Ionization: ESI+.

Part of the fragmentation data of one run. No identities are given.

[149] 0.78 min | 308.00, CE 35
	280.01 ... 100
	265.96 ... 51
	245.09 ... 10
	244.10 ... 86
	216.09 ... 4
	209.21 ... 10
	208.10 ... 8
	202.02 ... 28
	175.03 ... 8

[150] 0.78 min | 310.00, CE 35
	281.97 ... 100
	267.94 ... 46
	247.12 ... 7
	246.08 ... 51
	245.22 ... 7
	244.06 ... 26
	240.06 ... 3
	209.13 ... 5
	208.09 ... 5
	204.09 ... 17
	202.00 ... 9
	177.13 ... 6

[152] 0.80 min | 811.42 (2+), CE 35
	1222.60 ... 5
	1221.72 ... 4
	1165.53 ... 13
	1164.48 ... 8
	1066.38 ... 5
	793.55 ... 9
	788.91 ... 6
	788.20 ... 13
	736.84 ... 100
	728.03 ... 6
	722.75 ... 10
	680.57 ... 28
	679.94 ... 20
	666.17 ... 11

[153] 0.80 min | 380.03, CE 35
	311.93 ... 100

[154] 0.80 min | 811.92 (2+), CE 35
	1223.59 ... 6
	1166.57 ... 17
	1165.56 ... 12
	1066.50 ... 7
	794.18 ... 12
	789.62 ... 8
	788.85 ... 21
	737.47 ... 100
	736.73 ... 46
	723.48 ... 14
	680.92 ... 53
	680.11 ... 25
	666.81 ... 11
	666.07 ... 8

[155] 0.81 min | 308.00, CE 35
	280.00 ... 100
	265.99 ... 55
	245.08 ... 13
	244.09 ... 93
	209.17 ... 9
	208.11 ... 8
	202.05 ... 29
	180.20 ... 3
	175.19 ... 9

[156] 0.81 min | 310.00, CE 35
	282.06 ... 100
	268.03 ... 56
	247.12 ... 10
	246.10 ... 59
	245.30 ... 6
	244.08 ... 33
	211.25 ... 3
	210.21 ... 3
	209.13 ... 4
	208.06 ... 6
	204.00 ... 20
	202.15 ... 11
	177.19 ... 4

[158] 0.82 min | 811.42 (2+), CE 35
	1222.51 ... 10
	1165.51 ... 19
	1164.59 ... 9
	1066.53 ... 9
	1065.49 ... 6
	793.82 ... 6
	788.51 ... 31
	737.46 ... 27
	736.78 ... 100
	728.03 ... 8
	722.97 ... 14
	680.93 ... 15
	680.21 ... 48
	666.26 ... 18

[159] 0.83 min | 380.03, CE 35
	311.99 ... 100
	311.17 ... 14

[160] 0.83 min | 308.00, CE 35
	280.01 ... 100
	265.96 ... 48
	245.13 ... 14
	244.06 ... 84
	209.20 ... 7
	208.18 ... 7
	202.06 ... 27
	180.09 ... 3
	175.14 ... 9

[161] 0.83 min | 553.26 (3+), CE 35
	733.12 ... 51
	701.46 ... 57
	690.86 ... 57
	690.22 ... 98
	681.70 ... 32
	676.37 ... 44
	631.92 ... 100
	621.72 ... 32
	575.29 ... 55
	541.65 ... 47
	533.54 ... 39
	532.37 ... 47
	519.91 ... 29
	510.59 ... 29

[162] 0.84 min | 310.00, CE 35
	282.01 ... 100
	268.00 ... 56
	247.18 ... 9
	246.06 ... 48
	245.20 ... 9
	244.01 ... 24
	240.09 ... 3
	211.11 ... 3
	209.14 ... 4
	208.14 ... 7
	204.09 ... 18
	202.07 ... 9
	177.04 ... 7

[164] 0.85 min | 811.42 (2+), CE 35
	1222.57 ... 9
	1221.79 ... 5
	1166.55 ... 5
	1165.50 ... 20
	1164.51 ... 8
	1066.46 ... 5
	793.61 ... 9
	788.47 ... 22
	737.50 ... 38
	736.70 ... 100
	728.19 ... 5
	723.10 ... 13
	680.35 ... 62
	666.43 ... 17

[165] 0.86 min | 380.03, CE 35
	311.92 ... 100

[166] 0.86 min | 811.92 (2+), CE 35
	1223.54 ... 6
	1166.54 ... 15
	1165.57 ... 14
	1164.54 ... 6
	1066.43 ... 8
	794.39 ... 15
	788.99 ... 26
	737.52 ... 100
	736.77 ... 59
	728.23 ... 12
	723.42 ... 14
	680.93 ... 67
	680.12 ... 26
	666.58 ... 16

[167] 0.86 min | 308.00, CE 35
	280.04 ... 100
	265.97 ... 47
	245.19 ... 13
	244.11 ... 89
	238.08 ... 4
	209.19 ... 9
	208.10 ... 6
	202.05 ... 31
	180.14 ... 4
	175.03 ... 7

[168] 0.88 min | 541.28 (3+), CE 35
	736.56 ... 100
	680.02 ... 5
	525.58 ... 5
	509.64 ... 9
	497.92 ... 6
	491.32 ... 12

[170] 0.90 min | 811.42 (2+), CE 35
	1222.52 ... 7
	1166.54 ... 6
	1165.49 ... 18
	1164.41 ... 7
	1066.48 ... 9
	793.52 ... 11
	788.91 ... 6
	788.28 ... 17
	737.53 ... 27
	736.78 ... 100
	722.84 ... 12
	680.94 ... 13
	680.23 ... 57
	666.21 ... 13

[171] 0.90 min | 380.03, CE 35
	311.99 ... 100

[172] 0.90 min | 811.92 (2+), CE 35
	1223.57 ... 13
	1166.52 ... 21
	1165.53 ... 15
	1067.53 ... 11
	794.11 ... 18
	789.48 ... 9
	788.78 ... 27
	737.53 ... 100
	736.76 ... 53
	723.43 ... 20
	680.96 ... 52
	680.21 ... 38
	666.84 ... 13
	666.13 ... 8

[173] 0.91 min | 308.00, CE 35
	279.97 ... 100
	265.96 ... 51
	245.17 ... 12
	244.10 ... 94
	209.10 ... 8
	208.12 ... 9
	202.08 ... 29
	180.07 ... 4
	175.05 ... 11

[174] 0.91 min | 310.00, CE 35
	281.98 ... 100
	267.99 ... 50
	247.06 ... 8
	246.06 ... 56
	245.24 ... 7
	244.08 ... 27
	211.14 ... 3
	210.21 ... 3
	209.11 ... 6
	208.14 ... 4
	204.08 ... 20
	202.09 ... 9
	177.10 ... 5

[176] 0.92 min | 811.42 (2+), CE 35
	1222.54 ... 8
	1166.61 ... 7
	1165.48 ... 18
	1164.52 ... 8
	1066.44 ... 7
	1065.47 ... 5
	793.60 ... 12
	788.54 ... 19
	737.44 ... 24
	736.73 ... 100
	722.79 ... 14
	680.96 ... 15
	680.15 ... 58
	666.49 ... 13

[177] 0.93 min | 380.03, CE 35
	311.94 ... 100

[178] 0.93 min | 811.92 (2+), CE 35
	1223.58 ... 6
	1166.51 ... 15
	1165.50 ... 12
	1067.48 ... 7
	794.16 ... 13
	789.46 ... 6
	788.77 ... 18
	737.50 ... 100
	736.78 ... 49
	728.56 ... 7
	723.36 ... 10
	680.93 ... 46
	680.16 ... 23
	667.02 ... 12

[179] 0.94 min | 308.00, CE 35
	280.03 ... 100
	266.00 ... 53
	245.17 ... 16
	244.11 ... 89
	238.11 ... 3
	209.22 ... 9
	208.17 ... 9
	202.10 ... 29
	180.25 ... 4
	175.05 ... 10

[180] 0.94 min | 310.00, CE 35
	282.03 ... 100
	267.98 ... 43
	247.12 ... 7
	246.05 ... 55
	245.27 ... 6
	244.05 ... 25
	209.13 ... 8
	208.14 ... 4
	204.04 ... 20
	202.16 ... 10
	177.11 ... 5

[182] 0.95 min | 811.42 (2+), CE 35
	1222.51 ... 6
	1166.47 ... 5
	1165.51 ... 19
	1164.55 ... 6
	1066.54 ... 5
	793.54 ... 7
	788.32 ... 19
	736.89 ... 100
	727.98 ... 5
	722.85 ... 12
	680.83 ... 14
	680.20 ... 47
	666.97 ... 7
	666.21 ... 11

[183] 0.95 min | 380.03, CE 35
	312.01 ... 100
	311.22 ... 27
	310.08 ... 5

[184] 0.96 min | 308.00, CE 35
	280.03 ... 100
	265.93 ... 38
	245.05 ... 11
	244.04 ... 89
	209.22 ... 8
	208.15 ... 8
	202.00 ... 28
	180.23 ... 3
	175.03 ... 9

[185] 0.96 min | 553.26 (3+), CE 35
	701.51 ... 18
	690.47 ... 100
	681.62 ... 17
	676.99 ... 19
	676.27 ... 24
	632.52 ... 21
	631.73 ... 34
	621.90 ... 25
	575.43 ... 39
	541.85 ... 32
	538.57 ... 19
	533.78 ... 18
	457.09 ... 17
	425.86 ... 20

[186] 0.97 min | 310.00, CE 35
	281.96 ... 100
	267.91 ... 49
	247.06 ... 9
	246.05 ... 58
	245.18 ... 10
	244.07 ... 31
	209.20 ... 6
	208.15 ... 5
	204.00 ... 20
	202.05 ... 10
	177.14 ... 5
	175.06 ... 4

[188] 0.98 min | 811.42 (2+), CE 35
	1222.59 ... 7
	1165.53 ... 13
	1164.66 ... 8
	1066.47 ... 5
	793.57 ... 6
	788.47 ... 19
	736.86 ... 100
	728.02 ... 5
	723.55 ... 5
	722.75 ... 11
	680.98 ... 13
	680.24 ... 47
	666.93 ... 4
	666.14 ... 10

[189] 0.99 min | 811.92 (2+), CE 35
	1223.58 ... 9
	1166.55 ... 23
	1165.44 ... 16
	1067.39 ... 8
	1066.43 ... 9
	794.47 ... 10
	793.78 ... 8
	788.92 ... 32
	737.53 ... 100
	736.87 ... 81
	723.50 ... 19
	681.03 ... 43
	680.34 ... 54
	666.72 ... 18

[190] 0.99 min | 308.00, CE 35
	279.99 ... 100
	265.96 ... 42
	245.14 ... 13
	244.08 ... 86
	209.13 ... 9
	208.12 ... 7
	202.03 ... 28
	175.02 ... 9

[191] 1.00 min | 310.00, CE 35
	281.98 ... 100
	268.00 ... 51
	247.12 ... 8
	246.09 ... 56
	245.17 ... 6
	244.06 ... 30
	209.16 ... 6
	208.16 ... 4
	204.09 ... 19
	202.14 ... 7
	177.03 ... 6

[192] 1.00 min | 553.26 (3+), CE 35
	746.89 ... 14
	733.06 ... 24
	701.52 ... 25
	690.68 ... 100
	676.40 ... 36
	632.35 ... 21
	631.72 ... 31
	621.98 ... 25
	575.42 ... 29
	541.85 ... 40
	538.42 ... 15
	533.55 ... 18
	457.10 ... 23
	425.88 ... 16

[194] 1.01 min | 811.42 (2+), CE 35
	1222.63 ... 6
	1165.49 ... 16
	1164.47 ... 7
	1066.52 ... 6
	793.55 ... 10
	789.00 ... 7
	788.28 ... 13
	737.94 ... 5
	736.89 ... 100
	723.49 ... 5
	722.77 ... 12
	680.98 ... 11
	680.25 ... 45
	666.25 ... 10

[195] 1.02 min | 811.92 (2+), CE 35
	1223.70 ... 5
	1166.62 ... 11
	1165.53 ... 9
	1067.54 ... 4
	1066.56 ... 5
	793.96 ... 7
	788.97 ... 23
	737.96 ... 13
	737.19 ... 100
	723.20 ... 13
	681.40 ... 10
	680.57 ... 44
	667.01 ... 9
	666.32 ... 5

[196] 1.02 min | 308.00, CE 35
	280.05 ... 100
	265.98 ... 49
	245.17 ... 13
	244.08 ... 91
	238.09 ... 3
	209.22 ... 7
	208.14 ... 8
	202.03 ... 28
	180.14 ... 4
	175.10 ... 8

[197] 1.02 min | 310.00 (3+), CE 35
	282.02 ... 100
	267.95 ... 57
	247.16 ... 10
	246.06 ... 60
	245.20 ... 7
	244.06 ... 31
	240.02 ... 3
	209.12 ... 7
	208.07 ... 6
	204.10 ... 21
	202.11 ... 9
	177.06 ... 7
	175.05 ... 3

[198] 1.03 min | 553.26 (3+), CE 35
	746.95 ... 36
	733.53 ... 40
	691.01 ... 56
	690.34 ... 100
	631.79 ... 38
	630.72 ... 36
	541.76 ... 76
	538.45 ... 52
	536.23 ... 45
	533.54 ... 42
	504.56 ... 43
	467.91 ... 37
	456.97 ... 43
	425.77 ... 38

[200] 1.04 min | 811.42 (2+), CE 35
	1222.54 ... 10
	1166.58 ... 8
	1165.48 ... 18
	1164.47 ... 11
	1066.41 ... 9
	1065.37 ... 6
	793.56 ... 11
	788.37 ... 15
	737.47 ... 33
	736.78 ... 100
	727.91 ... 7
	722.88 ... 18
	680.34 ... 72
	666.34 ... 20

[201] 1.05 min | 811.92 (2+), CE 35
	1223.53 ... 6
	1166.53 ... 12
	1165.48 ... 12
	1164.48 ... 5
	1067.49 ... 5
	794.07 ... 11
	788.91 ... 22
	737.91 ... 14
	737.12 ... 100
	723.20 ... 13
	680.92 ... 39
	680.17 ... 22
	666.95 ... 9
	666.12 ... 7

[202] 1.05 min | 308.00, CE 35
	280.02 ... 100
	265.95 ... 48
	245.06 ... 11
	244.07 ... 89
	209.27 ... 10
	208.18 ... 9
	202.07 ... 31
	175.10 ... 8

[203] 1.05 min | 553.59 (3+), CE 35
	733.05 ... 49
	701.58 ... 46
	690.95 ... 68
	690.26 ... 100
	681.64 ... 33
	676.56 ... 63
	632.44 ... 67
	631.75 ... 49
	621.87 ... 43
	575.41 ... 57
	547.44 ... 39
	541.73 ... 78
	457.09 ... 39
	425.96 ... 34

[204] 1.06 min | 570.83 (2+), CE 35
	561.54 ... 13
	542.34 ... 10
	541.54 ... 100
	539.53 ... 6
	506.51 ... 3
	505.78 ... 5
	492.01 ... 6
	483.01 ... 5
	408.50 ... 3

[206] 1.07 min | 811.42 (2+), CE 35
	1222.54 ... 6
	1165.49 ... 16
	1164.49 ... 9
	1066.47 ... 6
	793.61 ... 8
	789.00 ... 6
	788.28 ... 13
	736.94 ... 100
	736.29 ... 14
	728.05 ... 7
	722.75 ... 15
	681.05 ... 12
	680.25 ... 44
	666.24 ... 15

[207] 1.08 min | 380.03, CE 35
	311.91 ... 100

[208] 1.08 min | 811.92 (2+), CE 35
	1223.64 ... 6
	1166.55 ... 14
	1165.52 ... 11
	1164.54 ... 6
	794.06 ... 11
	789.56 ... 7
	788.77 ... 20
	737.43 ... 100
	736.69 ... 34
	723.55 ... 10
	722.70 ... 6
	680.94 ... 47
	680.15 ... 24
	666.68 ... 16

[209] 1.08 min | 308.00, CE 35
	279.98 ... 100
	265.94 ... 53
	245.13 ... 13
	244.05 ... 89
	209.22 ... 9
	208.15 ... 8
	202.03 ... 28
	175.11 ... 9

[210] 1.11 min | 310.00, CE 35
	282.01 ... 100
	267.99 ... 57
	247.13 ... 8
	246.04 ... 69
	245.03 ... 3
	244.08 ... 34
	209.13 ... 7
	208.10 ... 5
	204.00 ... 19
	202.00 ... 10
	177.17 ... 5
	175.16 ... 4

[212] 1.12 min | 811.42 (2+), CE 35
	1222.52 ... 8
	1221.66 ... 6
	1165.55 ... 19
	1164.56 ... 11
	1066.45 ... 8
	794.32 ... 7
	793.41 ... 9
	788.46 ... 23
	737.54 ... 28
	736.74 ... 100
	722.80 ... 14
	680.50 ... 52
	679.74 ... 10
	666.34 ... 16

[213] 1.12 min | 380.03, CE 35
	311.82 ... 100
	310.00 ... 4

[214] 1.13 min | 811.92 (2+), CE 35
	1166.60 ... 15
	1165.53 ... 12
	1164.48 ... 6
	1067.47 ... 7
	793.99 ... 12
	788.91 ... 25
	737.53 ... 100
	736.79 ... 57
	728.61 ... 7
	723.23 ... 16
	680.96 ... 48
	680.14 ... 21
	666.82 ... 13
	666.19 ... 10

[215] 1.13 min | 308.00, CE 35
	279.99 ... 100
	265.94 ... 49
	245.05 ... 12
	244.06 ... 87
	238.10 ... 4
	209.17 ... 9
	208.18 ... 7
	202.04 ... 28
	180.23 ... 4
	175.09 ... 9

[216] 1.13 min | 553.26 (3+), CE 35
	732.96 ... 37
	701.51 ... 26
	690.98 ... 73
	690.27 ... 100
	676.58 ... 35
	632.56 ... 32
	631.81 ... 37
	621.87 ... 34
	575.49 ... 53
	541.86 ... 68
	532.06 ... 28
	481.11 ... 24
	457.02 ... 27
	425.76 ... 29

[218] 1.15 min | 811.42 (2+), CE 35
	1222.59 ... 9
	1165.53 ... 19
	1164.50 ... 8
	793.50 ... 14
	789.06 ... 8
	788.37 ... 24
	737.46 ... 29
	736.75 ... 100
	728.01 ... 7
	722.97 ... 17
	680.91 ... 13
	680.23 ... 57
	666.99 ... 8
	666.18 ... 15

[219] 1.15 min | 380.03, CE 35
	311.93 ... 100
	311.01 ... 31
	310.00 ... 9

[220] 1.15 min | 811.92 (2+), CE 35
	1223.64 ... 7
	1222.53 ... 7
	1166.57 ... 16
	1165.63 ... 14
	1164.65 ... 7
	794.44 ... 10
	788.96 ... 24
	737.50 ... 100
	736.79 ... 61
	723.46 ... 16
	680.94 ... 56
	680.18 ... 29
	666.98 ... 13
	666.15 ... 8

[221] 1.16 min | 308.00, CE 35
	280.07 ... 100
	265.97 ... 49
	245.08 ... 12
	244.10 ... 85
	209.10 ... 10
	208.13 ... 6
	202.09 ... 28
	180.11 ... 4
	175.00 ... 8

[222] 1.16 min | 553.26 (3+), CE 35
	747.24 ... 19
	733.55 ... 24
	702.15 ... 20
	701.39 ... 29
	691.34 ... 23
	690.44 ... 100
	676.43 ... 23
	632.06 ... 55
	621.97 ... 27
	575.60 ... 39
	541.83 ... 43
	538.43 ... 26
	532.23 ... 25
	529.44 ... 18

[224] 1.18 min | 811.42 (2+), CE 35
	1222.64 ... 6
	1165.43 ... 18
	1164.54 ... 6
	1066.43 ... 6
	1065.56 ... 4
	793.66 ... 8
	788.55 ... 21
	738.03 ... 4
	736.89 ... 100
	728.07 ... 4
	722.81 ... 15
	680.32 ... 52
	666.52 ... 13
	665.91 ... 6

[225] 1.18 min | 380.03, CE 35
	311.95 ... 100

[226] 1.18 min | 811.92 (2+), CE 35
	1166.52 ... 15
	1165.52 ... 9
	1164.50 ... 7
	794.56 ... 7
	793.81 ... 7
	788.95 ... 28
	737.45 ... 100
	736.63 ... 38
	728.45 ... 8
	723.30 ... 18
	681.51 ... 9
	680.84 ... 39
	680.15 ... 25
	666.60 ... 18

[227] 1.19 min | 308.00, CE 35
	279.99 ... 100
	265.97 ... 41
	245.20 ... 12
	244.11 ... 91
	209.21 ... 8
	208.13 ... 9
	202.11 ... 29
	180.12 ... 4
	175.01 ... 10

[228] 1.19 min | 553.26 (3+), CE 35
	732.97 ... 23
	701.60 ... 21
	690.48 ... 100
	681.46 ... 17
	676.98 ... 24
	631.83 ... 34
	575.32 ... 32
	542.08 ... 22
	532.03 ... 17
	529.27 ... 20
	473.46 ... 19
	466.44 ... 18
	461.23 ... 17
	456.89 ... 18

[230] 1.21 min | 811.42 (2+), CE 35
	1222.60 ... 8
	1165.52 ... 19
	1164.59 ... 11
	1066.45 ... 6
	1065.48 ... 6
	793.84 ... 6
	788.49 ... 21
	737.45 ... 21
	736.68 ... 100
	723.46 ... 6
	722.71 ... 14
	680.95 ... 13
	680.18 ... 52
	666.14 ... 13

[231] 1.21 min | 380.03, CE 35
	311.90 ... 100

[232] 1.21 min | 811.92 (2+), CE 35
	1223.58 ... 7
	1222.52 ... 7
	1166.52 ... 14
	1165.52 ... 14
	1066.49 ... 6
	794.07 ... 12
	788.72 ... 22
	737.53 ... 100
	736.70 ... 51
	728.60 ... 7
	723.17 ... 13
	680.94 ... 51
	680.19 ... 32
	666.52 ... 21

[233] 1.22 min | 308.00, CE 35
	280.00 ... 100
	266.00 ... 46
	245.15 ... 13
	244.06 ... 90
	238.05 ... 3
	209.16 ... 9
	208.13 ... 8
	202.00 ... 32
	180.11 ... 4
	175.13 ... 9

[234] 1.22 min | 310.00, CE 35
	282.10 ... 100
	268.01 ... 53
	247.05 ... 7
	246.15 ... 55
	245.21 ... 6
	244.12 ... 30
	240.04 ... 3
	209.15 ... 5
	208.15 ... 5
	204.02 ... 13
	202.05 ... 8
	177.10 ... 5
	175.05 ... 3

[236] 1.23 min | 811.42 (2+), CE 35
	1222.54 ... 7
	1166.59 ... 8
	1165.46 ... 17
	1164.52 ... 9
	1066.42 ... 6
	794.02 ... 6
	788.47 ... 24
	737.43 ... 29
	736.76 ... 100
	727.89 ... 7
	722.92 ... 17
	680.86 ... 14
	680.19 ... 49
	666.25 ... 16

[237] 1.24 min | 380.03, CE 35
	311.97 ... 100

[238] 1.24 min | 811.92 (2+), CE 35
	1223.62 ... 6
	1222.62 ... 5
	1166.61 ... 14
	1165.50 ... 14
	1067.45 ... 5
	794.52 ... 8
	793.70 ... 6
	788.95 ... 23
	737.44 ... 100
	736.67 ... 28
	723.36 ... 14
	680.90 ... 39
	680.14 ... 23
	666.68 ... 12

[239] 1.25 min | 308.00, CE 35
	280.01 ... 100
	265.95 ... 48
	245.10 ... 12
	244.10 ... 88
	209.11 ... 10
	208.11 ... 7
	202.03 ... 31
	180.14 ... 4
	175.05 ... 9

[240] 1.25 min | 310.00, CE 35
	281.98 ... 100
	267.93 ... 50
	247.10 ... 8
	246.06 ... 59
	245.15 ... 8
	244.06 ... 30
	211.22 ... 4
	210.23 ... 3
	209.15 ... 6
	208.14 ... 5
	203.99 ... 20
	202.07 ... 10
	177.14 ... 6
	175.08 ... 3

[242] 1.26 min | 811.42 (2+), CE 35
	1222.54 ... 8
	1166.50 ... 6
	1165.46 ... 18
	1164.45 ... 6
	1066.50 ... 7
	794.03 ... 6
	788.47 ... 20
	737.46 ... 28
	736.74 ... 100
	727.98 ... 7
	722.97 ... 14
	680.34 ... 66
	667.07 ... 5
	666.27 ... 11

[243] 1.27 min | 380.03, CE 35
	311.93 ... 100
	311.21 ... 21
	309.98 ... 3

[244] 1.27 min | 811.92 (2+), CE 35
	1223.52 ... 7
	1166.53 ... 16
	1165.53 ... 12
	1067.45 ... 7
	1066.46 ... 6
	794.00 ... 12
	788.95 ... 28
	737.50 ... 100
	736.76 ... 50
	723.48 ... 12
	722.78 ... 7
	680.92 ... 56
	680.13 ... 30
	666.71 ... 17

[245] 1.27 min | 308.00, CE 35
	280.01 ... 100
	265.97 ... 49
	245.14 ... 14
	244.04 ... 86
	209.19 ... 10
	208.13 ... 8
	201.99 ... 27
	175.15 ... 8

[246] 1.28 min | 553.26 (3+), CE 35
	747.17 ... 15
	733.46 ... 19
	701.77 ... 24
	690.54 ... 100
	682.65 ... 15
	676.72 ... 20
	631.88 ... 32
	575.52 ... 27
	542.00 ... 16
	538.33 ... 13
	533.47 ... 21
	532.30 ... 14
	527.72 ... 18
	457.11 ... 23

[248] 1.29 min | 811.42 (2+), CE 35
	1166.53 ... 5
	1165.45 ... 17
	1164.43 ... 7
	1066.60 ... 6
	794.06 ... 7
	793.23 ... 7
	788.42 ... 14
	737.84 ... 8
	736.87 ... 100
	727.96 ... 7
	722.70 ... 10
	681.34 ... 5
	680.32 ... 61
	666.46 ... 14

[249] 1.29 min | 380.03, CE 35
	311.95 ... 100

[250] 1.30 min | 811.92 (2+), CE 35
	1223.55 ... 9
	1222.58 ... 8
	1166.55 ... 16
	1165.58 ... 17
	1164.56 ... 7
	1067.44 ... 8
	794.02 ... 18
	788.78 ... 23
	737.49 ... 100
	736.81 ... 67
	723.47 ... 19
	680.94 ... 57
	680.16 ... 36
	666.68 ... 18

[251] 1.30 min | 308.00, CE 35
	280.09 ... 100
	266.00 ... 46
	245.16 ... 11
	244.05 ... 84
	209.11 ... 7
	208.11 ... 7
	201.99 ... 28
	175.00 ... 9

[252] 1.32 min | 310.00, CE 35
	281.99 ... 100
	267.94 ... 52
	247.11 ... 8
	246.08 ... 56
	245.10 ... 6
	244.09 ... 30
	211.16 ... 4
	210.24 ... 3
	209.16 ... 7
	208.14 ... 5
	204.01 ... 19
	202.04 ... 10
	177.12 ... 6

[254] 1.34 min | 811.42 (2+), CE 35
	1222.56 ... 11
	1166.53 ... 7
	1165.53 ... 22
	1164.63 ... 10
	1066.47 ... 8
	793.39 ... 13
	789.02 ... 11
	788.30 ... 21
	737.45 ... 35
	736.76 ... 100
	723.03 ... 16
	681.04 ... 18
	680.27 ... 68
	666.41 ... 19

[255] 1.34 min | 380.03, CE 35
	311.95 ... 100

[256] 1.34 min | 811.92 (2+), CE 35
	1223.54 ... 6
	1166.50 ... 16
	1165.61 ... 12
	1164.54 ... 6
	794.44 ... 10
	789.01 ... 23
	737.45 ... 100
	736.65 ... 38
	728.20 ... 7
	723.57 ... 15
	681.38 ... 11
	680.74 ... 42
	680.13 ... 23
	666.57 ... 16

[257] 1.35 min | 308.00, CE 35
	280.09 ... 100
	265.92 ... 52
	245.12 ... 11
	244.04 ... 84
	237.98 ... 5
	209.23 ... 10
	208.09 ... 7
	202.08 ... 26
	180.09 ... 3
	175.12 ... 9
